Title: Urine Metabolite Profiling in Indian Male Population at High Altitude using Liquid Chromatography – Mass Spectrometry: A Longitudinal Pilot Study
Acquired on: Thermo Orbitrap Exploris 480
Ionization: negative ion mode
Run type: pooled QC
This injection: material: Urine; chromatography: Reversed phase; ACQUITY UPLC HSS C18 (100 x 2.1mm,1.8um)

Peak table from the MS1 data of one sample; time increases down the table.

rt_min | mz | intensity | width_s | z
5.58 | 799.3367 | 8.1e6 | 4 | -
5.58 | 329.0868 | 5.2e6 | 5 | -
5.58 | 582.0904 | 5.1e6 | 10 | 1
5.58 | 247.0637 | 5.0e6 | 5 | -
5.58 | 195.0656 | 4.7e6 | 10 | -
5.58 | 252.9838 | 4.1e6 | 4 | -
5.58 | 134.0370 | 4.0e6 | 5 | -
5.58 | 178.0266 | 3.8e6 | 6 | -
5.58 | 229.0168 | 3.6e6 | 9 | -
5.58 | 261.1237 | 3.5e6 | 4 | -
5.58 | 177.0551 | 3.0e6 | 6 | -
5.58 | 497.1318 | 2.7e6 | 6 | -
5.58 | 507.9973 | 2.7e6 | 5 | -
5.58 | 769.2539 | 2.7e6 | 3 | -
5.58 | 149.0604 | 2.3e6 | 7 | -
5.58 | 803.3318 | 2.3e6 | 7 | -
5.58 | 292.1293 | 2.2e6 | 4 | -
5.60 | 127.0762 | 5.3e6 | 5 | -
5.60 | 239.0917 | 4.4e6 | 8 | -
5.60 | 643.0956 | 3.8e6 | 4 | -
5.60 | 366.1215 | 3.0e6 | 4 | -
5.60 | 372.1836 | 2.8e6 | 4 | -
5.60 | 109.0657 | 2.3e6 | 4 | -
5.60 | 289.1284 | 2.3e6 | 15 | -
5.60 | 458.0206 | 2.2e6 | 4 | -
5.60 | 647.1633 | 2.2e6 | 11 | -
5.60 | 615.1007 | 2.2e6 | 4 | -
5.62 | 363.1185 | 1.2e7 | 5 | -
5.62 | 342.1546 | 9.3e6 | 6 | -
5.62 | 183.0293 | 5.0e6 | 6 | -
5.62 | 649.1793 | 4.6e6 | 6 | 1
5.62 | 161.0239 | 4.3e6 | 5 | -
5.62 | 339.1072 | 3.8e6 | 7 | -
5.62 | 689.2100 | 3.5e6 | 4 | -
5.62 | 289.1648 | 3.1e6 | 9 | -
5.62 | 535.1802 | 3.0e6 | 3 | -
5.62 | 675.1577 | 2.3e6 | 8 | -
5.62 | 177.0399 | 2.2e6 | 23 | -
5.63 | 401.1075 | 1.8e7 | 4 | -
5.63 | 261.1334 | 1.4e7 | 6 | 1
